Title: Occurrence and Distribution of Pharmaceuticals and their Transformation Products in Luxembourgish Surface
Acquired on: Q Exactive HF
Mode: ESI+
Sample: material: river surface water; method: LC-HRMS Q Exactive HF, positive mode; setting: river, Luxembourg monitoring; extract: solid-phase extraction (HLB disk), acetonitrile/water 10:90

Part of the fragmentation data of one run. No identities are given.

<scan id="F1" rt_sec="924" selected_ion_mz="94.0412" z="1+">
<mz_values>65.038 66.046 92.057 94.041</mz_values>
<intensity_values>13 141 9 999</intensity_values>
</scan>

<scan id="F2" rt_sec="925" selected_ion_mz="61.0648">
<mz_values>61.011 61.040 61.048 61.065</mz_values>
<intensity_values>8 453 238 999</intensity_values>
</scan>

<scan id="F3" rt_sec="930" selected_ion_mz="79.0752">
<mz_values>61.011 62.018 62.990 63.998</mz_values>
<intensity_values>367 80 39 999</intensity_values>
</scan>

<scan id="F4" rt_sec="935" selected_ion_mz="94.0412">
<mz_values>65.039 66.046 92.057 94.041</mz_values>
<intensity_values>17 141 9 999</intensity_values>
</scan>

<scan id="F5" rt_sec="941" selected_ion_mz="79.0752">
<mz_values>61.011 62.018 62.990 63.998</mz_values>
<intensity_values>391 95 36 999</intensity_values>
</scan>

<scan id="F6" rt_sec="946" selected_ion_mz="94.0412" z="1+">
<mz_values>53.039 65.038 66.046 92.057 94.041</mz_values>
<intensity_values>8 14 127 13 999</intensity_values>
</scan>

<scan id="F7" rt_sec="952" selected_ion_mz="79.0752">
<mz_values>61.011 62.019 62.990 63.998</mz_values>
<intensity_values>353 83 31 999</intensity_values>
</scan>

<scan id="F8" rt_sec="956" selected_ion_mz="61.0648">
<mz_values>54.002 57.029 61.065</mz_values>
<intensity_values>5 5 999</intensity_values>
</scan>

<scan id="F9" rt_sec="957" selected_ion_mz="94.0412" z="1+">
<mz_values>53.039 65.038 66.046 92.057 94.041</mz_values>
<intensity_values>8 11 130 11 999</intensity_values>
</scan>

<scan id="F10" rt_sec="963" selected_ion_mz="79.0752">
<mz_values>61.011 62.018 62.990 63.998</mz_values>
<intensity_values>360 75 32 999</intensity_values>
</scan>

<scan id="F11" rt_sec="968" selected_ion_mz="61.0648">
<mz_values>61.040 61.048 61.065 61.084</mz_values>
<intensity_values>409 149 999 128</intensity_values>
</scan>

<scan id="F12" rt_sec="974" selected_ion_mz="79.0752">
<mz_values>61.011 62.018 62.990 63.998</mz_values>
<intensity_values>334 80 33 999</intensity_values>
</scan>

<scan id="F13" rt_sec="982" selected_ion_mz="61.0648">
<mz_values>61.011 61.040 61.048 61.065 61.084</mz_values>
<intensity_values>7 402 155 999 132</intensity_values>
</scan>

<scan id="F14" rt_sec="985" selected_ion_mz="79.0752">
<mz_values>61.011 62.018 62.990 63.998</mz_values>
<intensity_values>342 85 25 999</intensity_values>
</scan>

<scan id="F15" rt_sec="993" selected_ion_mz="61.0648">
<mz_values>61.040 61.048 61.065 61.087</mz_values>
<intensity_values>376 126 999 8</intensity_values>
</scan>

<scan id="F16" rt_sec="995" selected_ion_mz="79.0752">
<mz_values>61.011 62.019 62.990 63.998</mz_values>
<intensity_values>341 82 30 999</intensity_values>
</scan>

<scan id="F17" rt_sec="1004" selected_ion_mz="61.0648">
<mz_values>61.040 61.065</mz_values>
<intensity_values>324 999</intensity_values>
</scan>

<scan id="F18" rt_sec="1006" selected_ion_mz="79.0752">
<mz_values>61.011 62.018 62.990 63.998</mz_values>
<intensity_values>314 76 28 999</intensity_values>
</scan>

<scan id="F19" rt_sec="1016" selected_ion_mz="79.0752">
<mz_values>61.011 62.018 62.990 63.998</mz_values>
<intensity_values>344 85 39 999</intensity_values>
</scan>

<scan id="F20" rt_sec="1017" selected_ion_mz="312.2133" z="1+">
<mz_values>143.085 250.177 282.203</mz_values>
<intensity_values>23 999 364</intensity_values>
</scan>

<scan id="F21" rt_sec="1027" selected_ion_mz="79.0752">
<mz_values>61.011 62.018 62.990 63.998</mz_values>
<intensity_values>372 81 33 999</intensity_values>
</scan>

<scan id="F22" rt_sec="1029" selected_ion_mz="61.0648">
<mz_values>61.040 61.065 61.087</mz_values>
<intensity_values>297 999 6</intensity_values>
</scan>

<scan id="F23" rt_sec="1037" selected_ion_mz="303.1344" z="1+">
<mz_values>55.054 107.085 109.101 175.015 207.041 229.062 243.137 243.174 247.069 257.153 257.188 285.147 285.184 303.135</mz_values>
<intensity_values>29 22 24 999 23 34 106 26 39 108 47 296 68 54</intensity_values>
</scan>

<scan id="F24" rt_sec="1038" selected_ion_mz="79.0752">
<mz_values>61.011 62.018 62.990 63.998</mz_values>
<intensity_values>347 82 38 999</intensity_values>
</scan>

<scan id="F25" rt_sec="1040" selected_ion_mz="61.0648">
<mz_values>61.040 61.065</mz_values>
<intensity_values>260 999</intensity_values>
</scan>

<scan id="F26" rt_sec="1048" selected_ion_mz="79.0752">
<mz_values>61.011 62.019 62.990 63.998</mz_values>
<intensity_values>321 75 26 999</intensity_values>
</scan>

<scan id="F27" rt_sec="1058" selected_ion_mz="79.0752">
<mz_values>61.011 62.018 62.990 63.998</mz_values>
<intensity_values>383 88 33 999</intensity_values>
</scan>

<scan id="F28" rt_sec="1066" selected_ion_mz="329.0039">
<mz_values>69.070 81.070 95.086 98.984 109.101 116.995 121.101 139.111 142.938 161.096 174.992 176.989 215.123 251.142 269.154 269.189 283.169 283.206 293.153 297.044 297.149 297.167 311.125 311.144 311.163 311.200 315.159</mz_values>
<intensity_values>20 38 41 999 39 24 34 25 84 23 79 50 20 33 40 36 59 27 22 22 57 81 75 28 106 66 29</intensity_values>
</scan>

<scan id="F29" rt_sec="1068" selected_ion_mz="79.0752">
<mz_values>61.011 62.018 62.990 63.998</mz_values>
<intensity_values>353 80 38 999</intensity_values>
</scan>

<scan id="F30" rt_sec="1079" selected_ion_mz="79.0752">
<mz_values>61.011 62.019 62.990 63.998</mz_values>
<intensity_values>333 92 43 999</intensity_values>
</scan>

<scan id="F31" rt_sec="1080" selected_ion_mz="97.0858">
<mz_values>55.018 55.054 56.050 58.980 67.054 69.045 69.070 79.054 80.091</mz_values>
<intensity_values>593 918 336 267 368 876 913 999 388</intensity_values>
</scan>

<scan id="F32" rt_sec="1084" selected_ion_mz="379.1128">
<mz_values>90.977 142.938 311.125</mz_values>
<intensity_values>34 362 999</intensity_values>
</scan>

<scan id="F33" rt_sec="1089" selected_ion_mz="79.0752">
<mz_values>61.011 62.018 62.990 63.998</mz_values>
<intensity_values>334 75 32 999</intensity_values>
</scan>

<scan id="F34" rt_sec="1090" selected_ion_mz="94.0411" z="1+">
<mz_values>53.039 66.046 81.906 92.058 94.041</mz_values>
<intensity_values>13 145 9 15 999</intensity_values>
</scan>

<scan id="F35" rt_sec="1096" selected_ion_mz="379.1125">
<mz_values>90.977 119.085 142.938 208.790 311.125</mz_values>
<intensity_values>32 28 370 30 999</intensity_values>
</scan>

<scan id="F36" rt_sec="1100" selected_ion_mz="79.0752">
<mz_values>61.011 62.018 62.990 63.998</mz_values>
<intensity_values>364 82 35 999</intensity_values>
</scan>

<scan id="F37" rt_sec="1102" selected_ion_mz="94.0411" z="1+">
<mz_values>53.039 65.090 66.046 94.041</mz_values>
<intensity_values>24 8 119 999</intensity_values>
</scan>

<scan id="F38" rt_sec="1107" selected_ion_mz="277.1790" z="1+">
<mz_values>57.070 59.049 85.028 95.085 107.085 109.101 119.085 121.101 123.080 161.059 161.096 163.075 165.054 175.111 177.127 179.106 203.106 217.122 217.157 219.137 221.117 231.174 235.169 245.152 259.167 259.182 259.205 277.177</mz_values>
<intensity_values>905 119 80 60 47 55 48 64 59 156 813 430 243 374 51 108 681 47 99 525 820 116 59 107 172 146 60 999</intensity_values>
</scan>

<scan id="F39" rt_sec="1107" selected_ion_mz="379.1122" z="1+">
<mz_values>90.977 142.938 311.125 329.136</mz_values>
<intensity_values>29 347 999 23</intensity_values>
</scan>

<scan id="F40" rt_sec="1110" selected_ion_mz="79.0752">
<mz_values>61.011 62.018 62.990 63.998</mz_values>
<intensity_values>341 77 36 999</intensity_values>
</scan>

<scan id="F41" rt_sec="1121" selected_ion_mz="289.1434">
<mz_values>90.976 95.085 107.085 109.101 120.956 121.064 121.101 122.068 123.117 135.117 145.101 161.132 173.096 173.132 187.112 187.148 201.090 205.122 213.163 229.158 229.194 243.174 243.211 253.194 257.151 271.168 275.163 289.141</mz_values>
<intensity_values>56 35 27 34 64 31 34 24 28 27 23 24 28 25 27 23 31 45 23 47 32 601 29 28 84 999 51 58</intensity_values>
</scan>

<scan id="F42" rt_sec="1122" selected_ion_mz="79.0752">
<mz_values>61.011 62.019 62.990 63.998</mz_values>
<intensity_values>318 85 33 999</intensity_values>
</scan>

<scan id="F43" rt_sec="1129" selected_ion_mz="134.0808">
<mz_values>56.050 57.034 69.049 75.044 79.054 86.060 89.931 104.070 105.932 106.004 106.065 106.073 116.070 134.081</mz_values>
<intensity_values>100 122 28 39 50 197 34 136 27 32 58 53 245 999</intensity_values>
</scan>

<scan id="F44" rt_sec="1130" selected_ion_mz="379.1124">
<mz_values>90.976 142.938 311.125</mz_values>
<intensity_values>41 385 999</intensity_values>
</scan>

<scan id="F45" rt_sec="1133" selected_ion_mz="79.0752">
<mz_values>61.011 62.018 62.990 63.998</mz_values>
<intensity_values>331 75 37 999</intensity_values>
</scan>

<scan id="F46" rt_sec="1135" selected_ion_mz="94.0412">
<mz_values>53.039 64.902 65.039 66.046 94.041</mz_values>
<intensity_values>11 7 13 139 999</intensity_values>
</scan>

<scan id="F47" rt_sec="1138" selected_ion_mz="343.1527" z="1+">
<mz_values>105.033 142.938 163.075 240.232 311.125 311.161 325.178 325.215</mz_values>
<intensity_values>78 625 189 999 670 28 26 35</intensity_values>
</scan>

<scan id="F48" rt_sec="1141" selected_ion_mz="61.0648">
<mz_values>61.040 61.065</mz_values>
<intensity_values>183 999</intensity_values>
</scan>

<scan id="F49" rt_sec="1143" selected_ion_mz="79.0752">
<mz_values>61.011 62.018 62.990 63.998</mz_values>
<intensity_values>339 76 32 999</intensity_values>
</scan>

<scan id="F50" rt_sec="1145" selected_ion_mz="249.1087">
<mz_values>118.077 133.101 150.067 161.096 176.119 189.163 193.122 203.179 231.174 249.109</mz_values>
<intensity_values>38 23 72 999 94 42 32 22 65 505</intensity_values>
</scan>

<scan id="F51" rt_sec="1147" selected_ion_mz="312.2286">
<mz_values>98.984 116.995 131.010 142.938 143.938 155.046 211.109 267.171</mz_values>
<intensity_values>999 36 37 702 26 380 134 29</intensity_values>
</scan>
